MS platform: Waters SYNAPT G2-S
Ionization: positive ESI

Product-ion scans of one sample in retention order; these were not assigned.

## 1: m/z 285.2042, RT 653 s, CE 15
strong (>30%): 285.203
medium (5-30%): 121.007 138.981 143.080 156.883 174.974 183.870 187.070 197.793 204.886 211.035 215.886 219.878 223.171 226.086 230.101 238.043 240.056

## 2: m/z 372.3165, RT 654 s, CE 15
strong (>30%): 372.317
medium (5-30%): 85.021 144.097 313.240
weak (<5%): 60.073 84.074 86.025 95.078 109.094 129.074 162.109 179.031 211.202 212.204 229.213 314.241 322.991

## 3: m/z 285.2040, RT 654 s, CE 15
strong (>30%): 75.017 136.008 156.884 172.088 174.854 181.025 196.881 213.034 217.884 225.068 227.195 239.055 241.068 251.088 256.209 285.202
medium (5-30%): 74.929 165.084

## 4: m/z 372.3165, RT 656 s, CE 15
strong (>30%): 85.022 372.317
medium (5-30%): 144.096 313.236
weak (<5%): 84.072 86.024 87.025 95.018 97.058 109.095 121.008 145.104 185.096 211.203 313.243 314.245

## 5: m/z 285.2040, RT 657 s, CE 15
strong (>30%): 213.035 241.066 242.070
medium (5-30%): 144.862 156.882 158.084 174.861 183.020 197.033 212.025 214.044 215.032 225.033 229.100 237.035 238.148 267.174 282.784

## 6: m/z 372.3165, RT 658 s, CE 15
strong (>30%): 85.021 372.316
medium (5-30%): 313.239
weak (<5%): 59.065 60.076 84.074 85.094 95.079 109.095 130.919 143.002 144.096 164.185 180.835 195.027 211.096 211.202 229.214

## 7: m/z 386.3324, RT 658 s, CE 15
strong (>30%): 85.022 386.333
medium (5-30%): 84.072 105.013 121.022 134.099 179.032 209.039 251.091 270.253 317.105 328.258 338.998 345.350 380.222 383.988
weak (<5%): 143.853 269.245

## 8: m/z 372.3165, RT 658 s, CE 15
strong (>30%): 85.022 372.316
medium (5-30%): 144.096 313.240
weak (<5%): 60.074 69.062 95.080 109.096 129.072 145.096 179.032 211.203 229.216 255.229 293.878 295.096 314.243

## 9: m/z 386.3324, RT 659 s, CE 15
strong (>30%): 386.334
medium (5-30%): 85.021 86.027 105.012 109.018 144.096 164.982 208.018 251.091 255.229 269.249 270.249 328.262 346.079
weak (<5%): 144.099 175.082 242.939 297.117

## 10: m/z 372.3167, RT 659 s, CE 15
strong (>30%): 372.316
medium (5-30%): 85.021 144.096 313.240
weak (<5%): 60.074 84.116 86.025 95.080 96.054 102.087 145.098 179.029 211.205 229.215 230.220 290.788 314.252 329.318

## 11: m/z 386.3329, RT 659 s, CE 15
strong (>30%): 386.327 386.335
medium (5-30%): 67.046 85.021 144.096 225.217 269.251 270.254 321.952 327.253 330.266 361.847
weak (<5%): 242.947 251.088 269.242 352.151 371.150 371.317

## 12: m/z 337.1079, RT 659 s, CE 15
strong (>30%): 337.109
medium (5-30%): 73.022 121.059 201.160 319.081
weak (<5%): 69.064 160.112 191.979 193.117 237.083 257.060 261.824 262.028 293.298

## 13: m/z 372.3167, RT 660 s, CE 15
strong (>30%): 372.317
medium (5-30%): 85.021 144.097 313.239
weak (<5%): 86.026 87.024 95.079 109.098 118.992 179.030 195.025 211.202 229.219 238.080 298.120 310.192 314.243 357.254

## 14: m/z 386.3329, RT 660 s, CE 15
strong (>30%): 85.021 144.099 386.334
medium (5-30%): 81.063 124.961 132.899 148.903 213.821 219.068 220.061 225.215 247.204 269.249 270.254 285.028 297.826 302.049 328.260

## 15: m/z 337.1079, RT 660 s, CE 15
strong (>30%): 337.108
medium (5-30%): 273.848
weak (<5%): 58.903 136.005 142.018 151.015 168.864 171.097 188.147 197.077 201.042 227.054 252.174 252.839 277.857 278.085 304.087 307.054

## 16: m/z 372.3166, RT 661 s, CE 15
strong (>30%): 372.317
medium (5-30%): 85.022 144.097 313.243
weak (<5%): 84.075 86.025 90.056 95.079 109.094 162.107 179.029 207.895 211.204 229.216 233.232 255.066 313.237 314.241

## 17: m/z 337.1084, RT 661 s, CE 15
strong (>30%): 337.109
medium (5-30%): 89.043 141.062 257.732
weak (<5%): 72.905 138.954 167.059 171.096 177.087 180.031 191.826 217.014 225.174 294.933 299.291 299.325 310.349 323.041

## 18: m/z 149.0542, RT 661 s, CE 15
strong (>30%): 105.027
medium (5-30%): 104.991 149.058

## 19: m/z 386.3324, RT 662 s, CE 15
strong (>30%): 386.336
medium (5-30%): 85.021 105.007 173.867 177.069 179.031 181.030 183.101 193.044 211.060 211.082 219.057 221.082 227.822 232.850 270.251 298.150 325.252

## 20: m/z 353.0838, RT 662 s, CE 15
strong (>30%): 110.054 121.054 179.034 185.128 195.026 201.046 209.928 271.137 273.068 296.296 306.037 309.170 325.215
medium (5-30%): 122.968 158.061 253.049 254.871 268.059

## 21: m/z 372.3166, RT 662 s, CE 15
strong (>30%): 85.021 372.317
medium (5-30%): 144.097 313.240
weak (<5%): 55.048 81.062 85.077 95.080 109.096 119.077 130.042 144.092 179.029 179.034 180.028 187.110 211.202 283.853

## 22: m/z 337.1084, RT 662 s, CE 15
strong (>30%): 337.108
weak (<5%): 97.092 112.984 124.961 131.079 150.911 156.914 157.073 176.082 188.833 217.193 224.914 255.065 278.831 293.194 308.171 309.199 322.130

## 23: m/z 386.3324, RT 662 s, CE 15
strong (>30%): 180.032 386.330
medium (5-30%): 84.073 85.024 105.065 135.025 137.003 179.035 181.043 197.845 239.254 255.233 256.825 257.096 258.818 334.403 339.421 352.052

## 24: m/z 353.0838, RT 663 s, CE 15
strong (>30%): 85.058 99.071 110.050 121.062 134.063 137.090 142.080 164.871 165.064 185.129 197.077 253.153 255.168 266.998 296.217 316.115 325.210 337.121

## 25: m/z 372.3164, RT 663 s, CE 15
strong (>30%): 372.317
medium (5-30%): 85.021 144.096 313.239
weak (<5%): 60.074 81.064 84.073 86.026 109.093 159.057 162.110 179.031 195.024 214.196 227.116 313.845 314.242 315.249

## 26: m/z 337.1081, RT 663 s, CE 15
strong (>30%): 233.221 337.109
medium (5-30%): 109.094 113.122 120.875 148.104 148.952 157.058 178.077 222.093 236.827 238.107 245.893 251.239 255.148 285.139 290.202 291.044

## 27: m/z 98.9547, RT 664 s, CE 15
strong (>30%): 55.703

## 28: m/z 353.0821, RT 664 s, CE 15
strong (>30%): 92.993 115.910 120.878 132.895 136.872 142.081 165.106 195.226 201.086 208.847 253.046 255.872 272.794 325.178 336.106 337.214 338.086 338.258

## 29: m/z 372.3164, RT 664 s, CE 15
strong (>30%): 85.021 372.317
medium (5-30%): 144.096 313.240
weak (<5%): 75.022 81.064 137.128 179.031 191.029 195.026 196.027 198.046 211.198 213.208 255.160 310.933 313.248 314.247

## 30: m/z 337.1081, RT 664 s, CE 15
strong (>30%): 337.109
medium (5-30%): 218.064 237.026 254.882 267.101 288.750 297.119 319.230
weak (<5%): 81.062 124.927 169.890 191.030 226.166 232.116 257.163 279.204 308.069

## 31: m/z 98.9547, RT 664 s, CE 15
strong (>30%): 73.199

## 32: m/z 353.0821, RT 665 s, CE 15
strong (>30%): 115.956 159.077 200.890 274.344 296.096 325.207
medium (5-30%): 120.875 136.082 142.081 180.096 180.872 194.958 195.145 228.833 255.169 269.091 293.806 314.067

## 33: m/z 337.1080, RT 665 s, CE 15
strong (>30%): 92.054 93.067 125.099 145.191 195.815 206.047 211.892 241.011 255.068 337.113
medium (5-30%): 132.895 187.012 194.985 259.088 294.088 317.128 323.117 328.208

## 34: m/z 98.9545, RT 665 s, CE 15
strong (>30%): 99.028

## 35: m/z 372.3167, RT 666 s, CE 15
strong (>30%): 85.022 372.317
medium (5-30%): 144.097 313.239
weak (<5%): 84.075 86.024 93.064 95.077 162.106 179.029 193.117 255.234 268.260 314.238 314.246 315.682 360.804 370.760

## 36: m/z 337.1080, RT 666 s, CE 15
strong (>30%): 70.020 93.005 121.094 138.071 164.856 167.984 176.019 177.164 217.897 230.861 236.096 236.141 255.933 337.109
medium (5-30%): 117.884 150.131 230.093 258.101

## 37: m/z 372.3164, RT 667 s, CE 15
strong (>30%): 372.315
medium (5-30%): 85.022 144.096 313.239
weak (<5%): 73.067 99.116 166.988 177.188 179.029 211.205 220.063 232.887 235.081 253.231 269.906 279.724 305.760 313.221

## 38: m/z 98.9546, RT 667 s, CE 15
strong (>30%): 52.239 62.928 73.335

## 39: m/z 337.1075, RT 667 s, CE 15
strong (>30%): 106.980 135.097 136.987 138.898 178.904 181.014 201.090 233.822 242.991 254.083 300.286 302.286 321.150 337.112
medium (5-30%): 119.079 168.071 183.864 231.106

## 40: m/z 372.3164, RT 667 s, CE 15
strong (>30%): 372.316
medium (5-30%): 85.022 313.240
weak (<5%): 60.074 84.074 86.023 86.026 95.079 111.037 111.114 144.097 179.023 189.847 196.032 211.207 310.053 314.243 334.178

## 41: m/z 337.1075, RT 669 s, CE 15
strong (>30%): 207.078 337.110
medium (5-30%): 92.053 106.032 136.858 171.877 176.018 182.010 183.114 183.919 209.936 231.923 307.137 312.185

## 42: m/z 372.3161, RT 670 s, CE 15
strong (>30%): 85.022 372.317
medium (5-30%): 212.896 313.243
weak (<5%): 84.073 95.080 113.954 144.092 144.098 173.924 179.030 202.835 237.076 251.156 255.233 259.853 281.736 361.069

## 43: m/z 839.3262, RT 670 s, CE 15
strong (>30%): 839.326
weak (<5%): 290.188 378.687 379.179 427.089 470.025 472.816 497.580 527.956 617.616 709.200 722.633 732.174 736.857 767.299 768.288 813.362 834.889

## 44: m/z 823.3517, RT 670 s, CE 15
strong (>30%): 823.351
medium (5-30%): 751.323 752.330
weak (<5%): 113.053 269.105 447.371 463.184 588.986 639.264 640.267 679.294 679.303 679.552 680.296 711.281 711.295 753.337 804.251

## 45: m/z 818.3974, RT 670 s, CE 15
strong (>30%): 113.052 173.090 783.349 818.391
medium (5-30%): 55.009 135.075 137.911 191.101 291.129 306.159 306.167 362.064 589.653 654.285 673.267 729.337 729.351 784.371

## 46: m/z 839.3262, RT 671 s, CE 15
strong (>30%): 839.327
weak (<5%): 113.054 526.211 530.656 542.377 547.624 614.902 632.549 646.751 657.697 755.344 756.890 768.306 768.319 771.622 774.183 802.045 824.623

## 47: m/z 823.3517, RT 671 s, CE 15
strong (>30%): 823.348 823.363
medium (5-30%): 751.324 752.330
weak (<5%): 113.053 315.178 639.260 640.271 679.284 679.294 680.298 711.289 732.274 749.830 750.435 753.334 754.333 775.530

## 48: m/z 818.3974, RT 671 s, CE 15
strong (>30%): 113.052 145.056 173.093 292.132 729.342 784.358 818.392
medium (5-30%): 55.010 145.062 191.103 208.189 366.062 396.484 423.186 470.385 672.998 783.331 783.347

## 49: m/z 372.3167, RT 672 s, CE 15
strong (>30%): 372.317
medium (5-30%): 85.021 144.098 313.239
weak (<5%): 93.063 94.970 95.078 121.056 144.092 168.005 179.027 195.026 220.830 224.984 235.061 285.083 328.874 341.174

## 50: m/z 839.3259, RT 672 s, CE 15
strong (>30%): 839.324
weak (<5%): 77.060 136.971 300.294 308.942 368.791 501.885 509.579 602.338 614.895 616.247 639.257 744.098 748.036 763.828 776.829 783.801 829.468

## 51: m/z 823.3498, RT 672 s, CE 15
strong (>30%): 823.341 823.355
medium (5-30%): 512.336 679.297 679.306 751.319 751.335 752.323 752.337
weak (<5%): 315.922 510.798 680.307 681.298 694.195 711.269 751.307 753.335 798.756

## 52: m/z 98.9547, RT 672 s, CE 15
strong (>30%): 51.434

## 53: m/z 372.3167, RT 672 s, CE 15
strong (>30%): 372.317
medium (5-30%): 85.022 313.240
weak (<5%): 56.895 84.074 87.027 95.078 141.088 144.097 152.995 161.043 179.030 180.031 195.027 197.041 219.060 238.076 314.243

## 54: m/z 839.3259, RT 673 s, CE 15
strong (>30%): 839.327
weak (<5%): 227.198 441.936 460.530 499.058 613.647 614.794 620.283 680.595 684.695 704.620 725.074 741.134 759.985 764.882 785.932 829.274 836.164

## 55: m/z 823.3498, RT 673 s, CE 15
strong (>30%): 823.353
medium (5-30%): 113.050 679.297 751.323
weak (<5%): 176.099 297.841 482.280 521.226 632.107 637.792 680.298 711.293 721.288 752.311 752.330 753.323 768.381 785.017

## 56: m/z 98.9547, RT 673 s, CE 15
strong (>30%): 74.813 76.489

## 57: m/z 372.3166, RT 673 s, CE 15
strong (>30%): 372.317
medium (5-30%): 85.021 144.097 313.241
weak (<5%): 74.007 81.061 118.993 175.152 179.028 195.030 220.216 220.794 226.251 244.756 259.966 294.283 304.133 312.933

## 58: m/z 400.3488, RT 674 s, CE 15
strong (>30%): 283.265 400.348
medium (5-30%): 85.022 284.267
weak (<5%): 86.027 119.992 144.097 145.104 152.088 239.238 245.999 284.272 285.150 324.681 341.277 342.274 350.180

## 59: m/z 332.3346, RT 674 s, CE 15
strong (>30%): 91.048 240.262 240.269 332.332 332.339
medium (5-30%): 149.128 162.855 188.099 188.866 190.001 190.855 208.080 212.969 241.274 253.112 261.946 287.115 327.337

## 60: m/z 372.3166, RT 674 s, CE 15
strong (>30%): 85.022 372.314
medium (5-30%): 144.097 179.033 313.240
weak (<5%): 86.024 95.079 109.092 145.046 162.106 186.075 192.121 211.203 214.794 224.060 237.074 255.062 300.093
